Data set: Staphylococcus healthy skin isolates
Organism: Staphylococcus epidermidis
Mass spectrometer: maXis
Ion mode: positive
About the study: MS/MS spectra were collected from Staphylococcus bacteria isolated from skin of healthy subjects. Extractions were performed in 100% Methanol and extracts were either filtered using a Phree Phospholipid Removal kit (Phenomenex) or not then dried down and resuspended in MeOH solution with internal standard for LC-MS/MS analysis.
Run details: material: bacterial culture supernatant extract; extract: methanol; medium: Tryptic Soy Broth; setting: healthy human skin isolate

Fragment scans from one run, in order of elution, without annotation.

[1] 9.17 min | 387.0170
{219.0976, 100}
{176.1567, 74}
{80.9483, 70}
{328.3246, 54}
{330.2940, 50}
{190.9043, 48}
{385.2434, 46}
{237.1207, 43}
{192.9062, 39}
{326.0126, 38}
{385.3031, 22}
{190.8853, 15}

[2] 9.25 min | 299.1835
{295.9126, 100}
{140.9603, 82}
{282.9714, 67}
{253.1717, 60}
{240.2305, 46}

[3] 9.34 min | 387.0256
{190.8955, 100}
{340.2082, 68}
{385.2617, 67}
{191.9069, 49}
{339.3405, 48}
{219.0984, 47}
{329.3109, 26}
{351.0623, 24}

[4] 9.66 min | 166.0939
{166.0972, 100}
{121.0860, 20}
{124.0770, 20}
{103.0538, 18}
{120.0822, 14}

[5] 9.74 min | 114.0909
{114.0910, 100}
{114.0665, 19}
{113.0409, 11}

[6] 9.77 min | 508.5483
{508.5445, 100}
{281.2921, 12}
{282.2778, 11}
{256.2616, 10}
{254.2516, 8}
{265.1950, 7}
{256.2283, 6}
{284.2976, 6}
{253.2584, 5}
{299.3095, 5}
{310.2900, 4}
{125.1363, 4}
{310.3233, 4}
{185.2252, 4}
{183.1942, 3}
{447.3481, 3}
{490.4268, 3}
{253.2320, 3}
{491.9099, 3}
{132.0948, 3}
{253.2011, 3}
{283.1867, 3}
{466.3972, 3}
{421.2552, 3}
{447.3999, 3}
{115.0770, 3}
{263.1655, 3}
{297.0565, 3}
{267.1247, 3}
{297.3033, 3}
{243.2369, 3}
{287.8239, 2}
{448.8766, 2}
{255.2287, 2}

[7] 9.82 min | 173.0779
{173.0810, 100}
{151.9367, 21}
{128.1102, 5}

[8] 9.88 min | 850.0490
{807.9958, 100}
{809.0135, 38}
{850.0397, 32}
{487.9393, 22}
{409.9128, 19}
{263.1256, 16}
{255.1551, 16}
{677.9827, 15}
{226.9966, 15}
{336.9690, 13}
{451.9517, 12}
{321.1016, 11}
{250.9093, 11}
{236.9525, 10}
{552.1094, 10}
{357.0568, 10}
{683.3090, 9}
{552.9458, 9}
{317.9525, 8}
{846.3357, 8}
{563.9705, 7}
{641.8837, 7}
{305.1402, 6}
{846.5681, 6}
{549.4776, 6}
{258.2507, 5}
{675.8030, 5}
{798.8808, 5}
{360.9469, 5}
{414.0123, 3}
{676.6023, 3}

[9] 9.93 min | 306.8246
{268.0581, 100}
{305.1612, 25}
{227.0315, 24}
{243.9600, 21}
{238.9033, 20}
{305.2968, 16}
{193.0058, 12}
{229.0091, 10}
{304.9373, 9}
{285.0213, 8}
{305.0957, 8}

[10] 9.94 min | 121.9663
{121.9664, 100}
{103.9591, 3}
{103.9302, 1}
{103.9435, 1}
{92.0808, 1}

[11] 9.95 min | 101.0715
{101.0698, 100}
{82.3058, 3}

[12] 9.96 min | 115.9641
{115.9638, 100}
{105.9424, 8}
{110.9660, 6}
{92.9397, 6}
{98.9545, 4}
{86.9365, 4}

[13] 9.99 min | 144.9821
{121.9645, 100}
{144.9798, 79}
{117.9815, 22}
{114.9589, 19}
{126.9605, 15}
{119.9731, 15}
{116.9702, 15}
{118.9692, 13}
{103.9569, 13}
{135.9792, 10}
{134.9624, 10}
{102.9401, 9}
{122.0178, 9}
{123.9446, 9}
{125.9890, 9}
{112.9578, 8}
{102.9698, 8}
{123.0215, 8}
{133.9570, 8}
{132.9738, 7}
{80.9319, 7}
{122.9504, 6}
{100.9547, 6}
{115.9655, 6}
{135.9642, 6}
{130.9635, 3}
{119.0648, 3}
